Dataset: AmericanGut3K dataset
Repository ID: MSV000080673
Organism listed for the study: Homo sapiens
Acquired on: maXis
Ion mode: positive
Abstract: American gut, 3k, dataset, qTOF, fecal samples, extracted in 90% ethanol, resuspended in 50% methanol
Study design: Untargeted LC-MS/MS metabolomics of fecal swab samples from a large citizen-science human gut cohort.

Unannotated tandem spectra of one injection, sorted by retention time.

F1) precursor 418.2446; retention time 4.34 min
131.006 [26%]
163.125 [41%]
163.979 [45%]
167.017 [41%]
184.963 [23%]
200.132 [25%]
210.022 [34%]
239.064 [34%]
264.831 [25%]
265.121 [36%]
274.925 [27%]
278.194 [26%]
323.736 [45%]
334.159 [32%]
360.074 [27%]
371.241 [100%]
414.235 [29%]
414.959 [26%]

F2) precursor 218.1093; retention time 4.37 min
86.093 [4%]
133.050 [6%]
138.969 [4%]
177.006 [5%]
179.994 [4%]
195.020 [5%]
200.062 [3%]
202.082 [21%]
203.084 [26%]
218.109 [100%]

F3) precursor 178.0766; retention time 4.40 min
92.058 [9%]
99.023 [13%]
119.050 [20%]
120.959 [6%]
136.020 [13%]
144.980 [9%]
149.010 [10%]
152.058 [9%]
155.029 [11%]
167.023 [15%]
168.927 [9%]
169.016 [8%]
178.077 [100%]

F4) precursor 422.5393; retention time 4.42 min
82.982 [23%]
86.976 [26%]
131.000 [56%]
149.012 [71%]
170.028 [23%]
229.922 [23%]
238.901 [23%]
243.936 [23%]
245.937 [36%]
251.129 [50%]
271.922 [21%]
281.105 [29%]
313.949 [26%]
328.007 [50%]
330.855 [26%]
370.238 [24%]
377.023 [100%]
386.010 [50%]

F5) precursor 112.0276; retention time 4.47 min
75.009 [26%]
82.979 [10%]
84.016 [38%]
90.020 [9%]
93.020 [100%]
94.023 [12%]
97.010 [26%]
98.939 [6%]
99.017 [15%]
107.022 [9%]
108.026 [13%]
112.029 [75%]

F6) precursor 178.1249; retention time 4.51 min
91.057 [4%]
119.049 [20%]
131.005 [10%]
131.956 [5%]
140.038 [4%]
149.012 [5%]
167.019 [20%]
168.032 [4%]
178.123 [100%]

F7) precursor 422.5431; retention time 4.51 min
112.026 [28%]
131.002 [84%]
144.076 [33%]
149.013 [100%]
167.024 [46%]
170.974 [33%]
175.946 [30%]
215.000 [31%]
248.004 [33%]
251.126 [35%]
289.941 [41%]
307.990 [33%]
315.059 [36%]
373.967 [50%]
376.759 [30%]
377.018 [81%]
385.437 [27%]
397.025 [27%]

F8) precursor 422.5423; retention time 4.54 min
102.969 [25%]
149.014 [94%]
151.034 [19%]
167.021 [34%]
177.025 [25%]
187.937 [25%]
198.960 [19%]
223.050 [31%]
223.100 [21%]
247.933 [36%]
260.966 [26%]
273.140 [24%]
308.987 [25%]
328.760 [22%]
351.949 [24%]
364.001 [30%]
374.053 [22%]
377.016 [100%]

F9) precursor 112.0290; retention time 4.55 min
75.009 [22%]
75.042 [9%]
81.008 [13%]
84.001 [14%]
86.974 [9%]
90.014 [36%]
93.020 [100%]
99.021 [60%]
106.022 [19%]
109.018 [22%]
112.029 [81%]

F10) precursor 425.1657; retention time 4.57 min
82.982 [35%]
124.085 [40%]
131.000 [68%]
167.025 [26%]
177.019 [23%]
184.943 [23%]
191.082 [23%]
195.101 [22%]
220.941 [22%]
232.919 [24%]
246.917 [22%]
255.178 [24%]
365.148 [36%]
377.021 [100%]
378.018 [29%]
379.041 [23%]
389.084 [29%]
425.165 [93%]

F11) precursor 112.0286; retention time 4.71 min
74.995 [8%]
84.017 [22%]
84.036 [6%]
85.105 [9%]
90.016 [5%]
93.021 [100%]
99.020 [18%]
102.025 [5%]
112.028 [36%]

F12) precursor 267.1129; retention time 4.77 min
102.953 [8%]
168.072 [10%]
170.095 [7%]
195.014 [13%]
240.083 [10%]
244.179 [10%]
244.828 [9%]
252.209 [8%]
267.115 [100%]

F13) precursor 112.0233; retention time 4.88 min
75.011 [16%]
84.014 [21%]
85.012 [8%]
88.018 [7%]
90.000 [9%]
90.016 [6%]
90.951 [8%]
93.020 [100%]
99.020 [45%]
100.025 [6%]
106.029 [6%]
107.041 [7%]

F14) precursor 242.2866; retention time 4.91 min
121.032 [100%]
123.093 [48%]
134.040 [84%]
149.006 [39%]
177.000 [73%]
178.948 [59%]
186.217 [73%]
215.953 [43%]

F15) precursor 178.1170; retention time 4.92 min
84.940 [40%]
114.970 [35%]
119.045 [100%]
131.002 [35%]
131.070 [58%]
133.014 [46%]
149.013 [38%]
155.967 [54%]
167.021 [38%]

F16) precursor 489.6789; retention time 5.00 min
184.112 [9%]
212.108 [9%]
268.097 [58%]
269.100 [9%]
280.065 [5%]
298.076 [12%]
314.086 [9%]
316.085 [18%]
317.088 [3%]
319.100 [6%]
328.103 [25%]
333.114 [22%]
334.097 [21%]
335.101 [4%]
342.118 [60%]
343.121 [7%]
388.106 [7%]
489.679 [100%]

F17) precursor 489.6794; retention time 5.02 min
184.113 [9%]
212.108 [11%]
268.097 [63%]
269.101 [11%]
280.065 [6%]
298.076 [14%]
314.086 [11%]
316.086 [22%]
317.090 [4%]
319.098 [7%]
328.102 [27%]
333.114 [26%]
334.097 [23%]
335.102 [4%]
342.118 [68%]
343.121 [6%]
388.108 [6%]
489.679 [100%]

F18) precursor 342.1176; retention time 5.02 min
182.100 [3%]
184.112 [19%]
185.113 [4%]
212.108 [21%]
213.112 [4%]
268.097 [100%]
269.102 [20%]
286.109 [7%]
314.090 [7%]
316.085 [6%]
319.103 [4%]
326.052 [3%]
327.084 [8%]
328.102 [11%]
333.111 [8%]
334.093 [3%]
340.101 [3%]
342.114 [42%]

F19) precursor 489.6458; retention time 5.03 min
184.113 [16%]
212.107 [16%]
268.097 [99%]
269.100 [18%]
280.064 [9%]
286.108 [6%]
298.076 [25%]
314.087 [18%]
316.086 [35%]
317.091 [6%]
319.097 [11%]
328.103 [40%]
333.114 [39%]
334.096 [37%]
335.102 [8%]
342.118 [100%]
343.120 [13%]
388.108 [10%]

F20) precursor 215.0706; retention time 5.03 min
107.086 [24%]
113.965 [14%]
114.966 [20%]
121.017 [35%]
133.034 [16%]
139.058 [23%]
149.016 [22%]
168.081 [22%]
184.115 [100%]
190.044 [20%]
191.768 [34%]
195.057 [38%]
200.035 [42%]
204.069 [63%]
212.104 [57%]

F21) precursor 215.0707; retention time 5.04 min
95.087 [19%]
113.964 [16%]
118.072 [24%]
130.076 [18%]
131.915 [16%]
131.974 [27%]
184.109 [41%]
185.114 [23%]
188.109 [19%]
190.071 [17%]
196.108 [21%]
200.035 [25%]
204.069 [19%]
212.106 [42%]
215.074 [100%]

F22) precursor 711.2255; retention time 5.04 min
298.077 [23%]
310.078 [5%]
316.088 [42%]
334.098 [14%]
335.103 [8%]
336.121 [27%]
370.078 [6%]
388.070 [13%]
398.090 [30%]
399.064 [5%]
416.101 [100%]
417.106 [14%]
418.116 [9%]
420.090 [9%]
663.554 [6%]
667.030 [6%]
685.082 [5%]
711.221 [74%]

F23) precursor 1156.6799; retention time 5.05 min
212.161 [55%]
214.082 [48%]
232.097 [37%]
281.194 [44%]
345.180 [57%]
356.221 [73%]
425.238 [70%]
443.245 [39%]
470.262 [40%]
538.327 [100%]
556.350 [43%]
557.338 [72%]
602.359 [51%]
669.438 [86%]
858.494 [50%]
945.520 [90%]
946.538 [54%]
1138.677 [41%]

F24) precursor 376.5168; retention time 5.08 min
80.949 [8%]
109.103 [10%]
133.968 [11%]
136.928 [8%]
161.867 [7%]
173.067 [7%]
175.042 [8%]
185.048 [8%]
202.995 [8%]
206.971 [7%]
209.145 [13%]
217.022 [10%]
268.107 [8%]
287.066 [9%]
292.942 [7%]
336.120 [100%]
337.098 [10%]
337.132 [16%]

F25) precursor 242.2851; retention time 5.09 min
81.069 [6%]
91.053 [7%]
99.042 [8%]
113.132 [7%]
149.004 [5%]
165.125 [5%]
167.023 [7%]
178.950 [5%]
183.099 [7%]
183.125 [8%]
204.062 [5%]
209.097 [7%]
223.114 [7%]
230.156 [7%]
232.080 [16%]
242.286 [100%]

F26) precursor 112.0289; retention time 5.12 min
75.012 [9%]
83.059 [7%]
84.014 [23%]
90.017 [17%]
90.948 [8%]
93.020 [100%]
93.064 [14%]
99.021 [68%]
102.030 [14%]
103.024 [9%]
109.017 [9%]
112.028 [90%]

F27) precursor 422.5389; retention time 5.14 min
120.079 [28%]
131.003 [100%]
149.013 [44%]
167.001 [27%]
167.028 [48%]
169.027 [18%]
225.935 [19%]
237.135 [18%]
254.932 [24%]
270.921 [37%]
289.940 [19%]
331.955 [44%]
349.969 [25%]
369.159 [23%]
377.022 [21%]
379.186 [25%]
385.983 [19%]
387.145 [19%]

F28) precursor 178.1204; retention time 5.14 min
91.054 [5%]
91.955 [5%]
119.051 [20%]
131.004 [11%]
133.974 [5%]
149.009 [25%]
167.015 [8%]
178.122 [100%]

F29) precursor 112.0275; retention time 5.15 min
75.040 [6%]
82.980 [5%]
83.059 [7%]
84.016 [8%]
84.077 [7%]
90.011 [4%]
90.927 [4%]
92.002 [9%]
93.020 [100%]
99.020 [52%]
103.022 [7%]
106.014 [7%]
106.026 [8%]
112.028 [96%]

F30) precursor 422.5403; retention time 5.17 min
131.011 [40%]
149.011 [29%]
154.940 [33%]
155.022 [43%]
167.024 [87%]
190.976 [33%]
227.911 [27%]
245.933 [33%]
246.921 [39%]
249.901 [33%]
294.089 [44%]
310.173 [46%]
348.916 [35%]
352.945 [31%]
357.135 [30%]
373.190 [27%]
377.023 [100%]
386.019 [44%]

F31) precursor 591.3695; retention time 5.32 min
195.033 [9%]
265.183 [9%]
278.174 [5%]
278.197 [12%]
282.963 [9%]
293.215 [8%]
329.055 [9%]
415.982 [7%]
425.132 [6%]
438.198 [6%]
461.750 [5%]
478.911 [10%]
488.881 [5%]
512.945 [6%]
513.172 [12%]
543.224 [7%]
583.494 [7%]
591.371 [100%]

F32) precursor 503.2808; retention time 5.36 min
131.004 [11%]
137.956 [10%]
181.092 [7%]
221.080 [6%]
255.137 [10%]
314.876 [5%]
329.942 [10%]
337.216 [7%]
357.247 [5%]
406.016 [6%]
445.211 [6%]
457.289 [13%]
459.276 [7%]
477.149 [6%]
483.363 [9%]
491.002 [8%]
501.338 [9%]
503.284 [100%]

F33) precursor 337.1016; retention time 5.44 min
96.091 [48%]
117.998 [83%]
156.117 [100%]
187.029 [35%]
191.146 [46%]
249.144 [52%]
256.178 [48%]
261.078 [88%]
277.208 [44%]
300.858 [48%]
314.910 [54%]
322.288 [48%]
326.038 [52%]
327.039 [71%]
335.156 [50%]

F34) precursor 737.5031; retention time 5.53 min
125.030 [3%]
137.028 [2%]
166.021 [2%]
171.085 [4%]
184.072 [2%]
185.079 [2%]
201.009 [2%]
213.089 [2%]
250.867 [2%]
332.109 [4%]
437.311 [3%]
447.297 [2%]
541.981 [2%]
574.311 [2%]
583.073 [3%]
626.261 [2%]
644.013 [3%]
737.502 [100%]

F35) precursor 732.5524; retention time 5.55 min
101.090 [60%]
117.084 [69%]
119.100 [56%]
149.013 [53%]
175.122 [71%]
175.146 [84%]
282.902 [51%]
291.221 [56%]
420.218 [49%]
437.188 [44%]
475.210 [53%]
481.764 [42%]
556.971 [44%]
611.353 [82%]
644.008 [69%]
657.037 [100%]
688.964 [60%]
715.587 [58%]

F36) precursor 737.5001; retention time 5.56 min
86.098 [1%]
164.036 [1%]
179.019 [1%]
233.174 [2%]
261.094 [1%]
298.171 [1%]
445.069 [1%]
532.140 [2%]
542.937 [2%]
622.968 [1%]
633.466 [1%]
635.026 [1%]
644.007 [3%]
733.557 [2%]
734.386 [1%]
734.538 [2%]
735.508 [1%]
737.501 [100%]

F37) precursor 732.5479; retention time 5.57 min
99.081 [7%]
117.091 [40%]
164.986 [11%]
166.952 [9%]
175.134 [14%]
234.175 [7%]
280.145 [9%]
291.219 [16%]
352.946 [9%]
371.213 [9%]
378.955 [8%]
464.272 [10%]
527.397 [7%]
641.036 [7%]
644.268 [7%]
712.225 [9%]
716.541 [13%]
732.556 [100%]

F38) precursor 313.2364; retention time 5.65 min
79.002 [5%]
109.104 [8%]
125.000 [7%]
141.125 [9%]
184.107 [5%]
253.107 [4%]
267.230 [5%]
268.100 [51%]
277.217 [8%]
279.229 [4%]
286.105 [7%]
295.231 [5%]
295.793 [5%]
311.091 [4%]
311.142 [5%]
313.233 [100%]

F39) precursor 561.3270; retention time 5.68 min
81.071 [7%]
87.047 [8%]
133.965 [8%]
151.003 [7%]
164.983 [7%]
203.146 [8%]
336.129 [7%]
364.003 [8%]
401.221 [6%]
446.840 [5%]
455.265 [6%]
464.172 [5%]
473.516 [6%]
497.468 [7%]
516.315 [5%]
526.450 [5%]
559.352 [10%]
561.328 [100%]

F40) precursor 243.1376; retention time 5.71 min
83.085 [34%]
96.086 [24%]
142.095 [33%]
155.975 [45%]
203.013 [40%]
207.173 [28%]
207.194 [31%]
209.230 [18%]
243.134 [100%]

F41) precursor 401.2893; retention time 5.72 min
107.966 [8%]
153.090 [8%]
188.982 [7%]
212.918 [8%]
213.932 [8%]
220.963 [7%]
241.145 [8%]
245.942 [10%]
259.945 [11%]
319.282 [8%]
334.161 [6%]
342.876 [8%]
348.003 [11%]
355.183 [7%]
366.996 [9%]
373.131 [7%]
399.242 [8%]
401.287 [100%]

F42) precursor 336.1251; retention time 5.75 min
125.023 [9%]
135.114 [7%]
146.108 [8%]
171.140 [9%]
194.925 [11%]
211.064 [16%]
263.007 [10%]
267.891 [10%]
272.130 [6%]
293.171 [7%]
336.120 [100%]

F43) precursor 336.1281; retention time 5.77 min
117.085 [57%]
133.084 [48%]
136.936 [70%]
147.070 [83%]
167.065 [46%]
177.111 [46%]
179.077 [52%]
222.987 [72%]
224.933 [50%]
227.202 [57%]
232.128 [65%]
238.157 [43%]
261.065 [43%]
277.212 [46%]
289.128 [39%]
299.245 [52%]
308.085 [52%]
334.219 [100%]

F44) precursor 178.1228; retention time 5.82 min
91.054 [16%]
117.954 [6%]
149.013 [12%]
154.951 [9%]
158.992 [5%]
164.049 [6%]
178.124 [100%]

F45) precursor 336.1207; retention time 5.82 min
123.042 [7%]
133.088 [5%]
157.121 [8%]
192.113 [11%]
195.122 [10%]
290.898 [10%]
302.996 [8%]
306.881 [8%]
334.199 [7%]
336.121 [100%]

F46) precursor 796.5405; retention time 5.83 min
130.999 [4%]
175.136 [3%]
252.161 [5%]
391.258 [2%]
450.189 [3%]
511.122 [2%]
577.819 [2%]
620.306 [4%]
679.454 [2%]
688.995 [2%]
702.347 [4%]
702.813 [2%]
737.810 [3%]
752.007 [3%]
793.559 [2%]
793.604 [5%]
794.007 [2%]
796.547 [100%]

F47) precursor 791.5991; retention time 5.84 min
117.086 [26%]
118.094 [24%]
136.979 [25%]
169.012 [21%]
180.110 [27%]
199.146 [20%]
215.174 [31%]
219.077 [22%]
255.159 [19%]
266.995 [28%]
313.199 [23%]
392.962 [25%]
453.242 [19%]
539.068 [20%]
570.889 [19%]
607.569 [17%]
750.924 [19%]
791.594 [100%]

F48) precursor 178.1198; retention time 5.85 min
119.050 [18%]
131.006 [7%]
141.074 [6%]
149.013 [8%]
167.021 [7%]
178.124 [100%]

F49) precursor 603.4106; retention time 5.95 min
89.058 [7%]
131.071 [9%]
133.089 [8%]
166.980 [14%]
177.017 [8%]
207.028 [8%]
207.984 [11%]
212.829 [8%]
367.993 [8%]
443.937 [8%]
501.948 [11%]
522.863 [8%]
527.973 [10%]
533.976 [7%]
561.357 [8%]
595.215 [7%]
600.404 [7%]
603.413 [100%]

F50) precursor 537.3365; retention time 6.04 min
119.085 [12%]
132.007 [9%]
132.094 [7%]
170.093 [5%]
194.997 [8%]
242.102 [9%]
271.157 [10%]
287.147 [6%]
355.965 [6%]
371.141 [8%]
377.173 [5%]
419.205 [7%]
419.243 [6%]
428.734 [9%]
465.257 [8%]
517.358 [6%]
535.373 [7%]
537.345 [100%]

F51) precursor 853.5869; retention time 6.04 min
149.014 [4%]
163.093 [6%]
175.136 [9%]
213.113 [3%]
295.152 [4%]
349.112 [5%]
350.261 [4%]
443.274 [4%]
447.284 [5%]
523.986 [3%]
528.141 [3%]
675.036 [3%]
807.035 [4%]
849.621 [4%]
850.223 [5%]
850.554 [4%]
851.293 [4%]
853.594 [100%]

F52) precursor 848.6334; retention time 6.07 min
117.075 [17%]
117.091 [54%]
163.018 [16%]
163.115 [14%]
171.982 [21%]
175.113 [16%]
233.180 [31%]
247.991 [11%]
251.184 [15%]
278.089 [16%]
315.009 [11%]
319.227 [11%]
479.911 [13%]
535.167 [13%]
661.611 [11%]
793.037 [19%]
831.660 [20%]
848.639 [100%]

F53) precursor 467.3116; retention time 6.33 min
89.059 [10%]
150.083 [10%]
183.063 [10%]
215.142 [7%]
232.959 [8%]
286.097 [7%]
347.222 [6%]
403.040 [10%]
452.156 [7%]
456.312 [6%]
464.295 [8%]
467.308 [100%]

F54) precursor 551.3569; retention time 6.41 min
133.083 [6%]
196.071 [5%]
221.973 [9%]
242.280 [10%]
268.097 [5%]
287.186 [9%]
307.109 [8%]
319.160 [6%]
335.189 [6%]
341.210 [6%]
374.337 [8%]
455.979 [9%]
500.963 [9%]
509.011 [6%]
514.241 [8%]
515.112 [11%]
535.266 [5%]
551.350 [100%]

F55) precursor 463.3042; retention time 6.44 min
186.088 [11%]
281.216 [4%]
291.174 [6%]
336.259 [5%]
396.839 [5%]
406.048 [5%]
443.892 [4%]
463.307 [100%]

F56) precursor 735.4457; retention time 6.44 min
119.076 [6%]
134.983 [5%]
176.152 [6%]
184.070 [27%]
217.199 [5%]
306.053 [6%]
319.111 [7%]
405.191 [6%]
457.271 [6%]
547.328 [4%]
556.869 [4%]
587.816 [7%]
689.448 [27%]
691.462 [5%]
732.382 [5%]
732.519 [9%]
733.319 [9%]
735.452 [100%]

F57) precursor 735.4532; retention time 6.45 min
156.986 [8%]
177.116 [8%]
184.073 [12%]
213.048 [7%]
272.028 [8%]
284.158 [7%]
359.211 [10%]
364.290 [9%]
392.198 [8%]
429.747 [11%]
433.290 [8%]
501.063 [8%]
506.315 [10%]
644.014 [14%]
689.431 [15%]
695.948 [7%]
732.533 [9%]
735.452 [100%]

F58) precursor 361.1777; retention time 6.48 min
132.102 [5%]
141.091 [5%]
179.097 [5%]
308.907 [6%]
327.236 [8%]
341.251 [5%]
359.263 [5%]
361.179 [100%]

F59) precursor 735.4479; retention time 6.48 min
87.042 [8%]
115.036 [7%]
184.045 [6%]
184.078 [11%]
215.166 [14%]
228.018 [7%]
450.954 [10%]
573.814 [7%]
574.364 [7%]
647.390 [11%]
657.081 [6%]
669.381 [10%]
689.398 [6%]
689.461 [12%]
691.509 [9%]
732.500 [12%]
735.452 [100%]

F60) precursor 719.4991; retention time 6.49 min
259.948 [12%]
272.964 [6%]
283.288 [9%]
288.857 [12%]
340.711 [10%]
345.234 [8%]
363.998 [6%]
399.247 [8%]
447.300 [7%]
606.917 [10%]
620.995 [6%]
651.428 [6%]
680.003 [10%]
712.560 [6%]
716.307 [5%]
717.510 [8%]
719.492 [100%]

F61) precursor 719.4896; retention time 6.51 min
101.098 [11%]
151.009 [9%]
229.154 [8%]
242.281 [8%]
304.246 [7%]
316.048 [7%]
399.329 [6%]
488.683 [11%]
488.973 [11%]
537.484 [10%]
577.522 [7%]
696.000 [5%]
706.399 [9%]
719.489 [100%]

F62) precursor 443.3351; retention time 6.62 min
87.042 [7%]
88.048 [7%]
95.007 [8%]
115.036 [9%]
115.075 [7%]
196.949 [7%]
209.109 [5%]
233.177 [6%]
324.967 [6%]
371.191 [6%]
385.256 [7%]
389.143 [7%]
390.089 [9%]
395.982 [9%]
402.837 [6%]
423.349 [7%]
441.336 [5%]
443.336 [100%]

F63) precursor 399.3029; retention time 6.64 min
124.976 [8%]
158.032 [9%]
255.227 [8%]
281.174 [8%]
291.227 [7%]
353.329 [8%]
376.004 [7%]
377.006 [8%]
377.992 [6%]
379.304 [14%]
397.251 [7%]
397.335 [5%]
399.303 [100%]

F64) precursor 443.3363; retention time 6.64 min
87.044 [6%]
223.127 [6%]
259.179 [9%]
339.215 [6%]
354.880 [7%]
387.191 [5%]
399.115 [6%]
399.241 [4%]
437.861 [4%]
440.838 [5%]
441.721 [6%]
443.337 [100%]

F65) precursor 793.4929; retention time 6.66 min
140.046 [5%]
184.070 [6%]
237.124 [9%]
286.172 [7%]
289.005 [9%]
313.279 [5%]
415.104 [7%]
480.773 [9%]
747.478 [12%]
756.778 [6%]
761.972 [10%]
768.289 [7%]
775.036 [7%]
789.527 [9%]
790.528 [10%]
790.567 [15%]
791.590 [9%]
793.482 [100%]

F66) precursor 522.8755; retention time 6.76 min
81.031 [32%]
117.090 [74%]
133.074 [34%]
133.092 [100%]
215.142 [48%]
226.939 [54%]
242.283 [51%]
313.203 [42%]
327.202 [34%]
337.212 [37%]
389.255 [42%]
421.827 [40%]
439.840 [38%]
461.747 [35%]
465.372 [34%]
495.833 [65%]
509.398 [86%]
520.269 [40%]

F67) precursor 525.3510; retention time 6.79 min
89.061 [6%]
94.068 [8%]
101.106 [9%]
133.085 [7%]
177.104 [6%]
186.123 [8%]
186.909 [8%]
197.943 [6%]
244.161 [9%]
255.978 [9%]
327.202 [9%]
328.207 [8%]
346.217 [8%]
413.253 [8%]
419.212 [8%]
489.005 [6%]
509.407 [15%]
525.348 [100%]

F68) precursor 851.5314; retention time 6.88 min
88.047 [5%]
151.012 [5%]
215.065 [4%]
313.177 [4%]
404.812 [5%]
459.112 [4%]
475.259 [5%]
501.179 [6%]
598.531 [6%]
700.662 [6%]
739.828 [4%]
760.479 [4%]
805.523 [7%]
806.528 [10%]
848.592 [5%]
849.419 [7%]
849.611 [11%]
851.534 [100%]

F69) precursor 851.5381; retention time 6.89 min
80.947 [6%]
148.125 [6%]
230.067 [6%]
261.170 [4%]
313.276 [6%]
326.159 [4%]
401.022 [4%]
475.704 [5%]
496.986 [9%]
551.334 [5%]
575.359 [5%]
637.020 [4%]
689.459 [6%]
759.530 [5%]
805.527 [11%]
807.518 [5%]
808.544 [6%]
851.535 [100%]

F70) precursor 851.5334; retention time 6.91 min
132.080 [4%]
229.271 [3%]
473.268 [3%]
474.299 [5%]
538.881 [5%]
588.357 [3%]
592.014 [4%]
606.260 [4%]
622.994 [3%]
676.875 [3%]
736.363 [4%]
738.583 [3%]
747.476 [6%]
763.393 [4%]
805.533 [10%]
811.047 [5%]
847.562 [5%]
851.540 [100%]

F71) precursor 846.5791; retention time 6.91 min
87.044 [100%]
131.031 [24%]
133.088 [30%]
145.082 [28%]
164.923 [26%]
180.111 [28%]
233.040 [25%]
285.163 [34%]
413.296 [30%]
422.315 [17%]
510.854 [23%]
514.999 [17%]
558.349 [23%]
781.981 [27%]
797.966 [24%]
805.522 [31%]
842.067 [26%]
846.587 [78%]

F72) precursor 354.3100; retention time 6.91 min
75.028 [43%]
89.043 [28%]
111.118 [49%]
117.074 [48%]
125.130 [52%]
131.090 [87%]
135.843 [56%]
152.062 [54%]
285.235 [30%]
313.290 [62%]
316.194 [30%]
331.306 [100%]
332.309 [67%]
332.331 [57%]
338.321 [49%]
349.328 [38%]
350.313 [34%]

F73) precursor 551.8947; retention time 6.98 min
97.070 [100%]
118.061 [58%]
212.243 [70%]
227.850 [38%]
244.168 [54%]
247.087 [32%]
253.994 [42%]
276.900 [36%]
310.316 [72%]
331.208 [52%]
371.116 [60%]
379.203 [58%]
537.820 [64%]
545.370 [42%]
548.913 [46%]

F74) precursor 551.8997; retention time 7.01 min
115.072 [51%]
117.089 [58%]
118.099 [53%]
175.129 [100%]
186.111 [86%]
215.137 [79%]
268.096 [77%]
282.698 [74%]
313.178 [65%]
321.213 [65%]
347.172 [42%]
377.320 [47%]
389.226 [70%]
423.185 [60%]
485.853 [74%]
489.370 [49%]
543.377 [56%]
548.413 [44%]
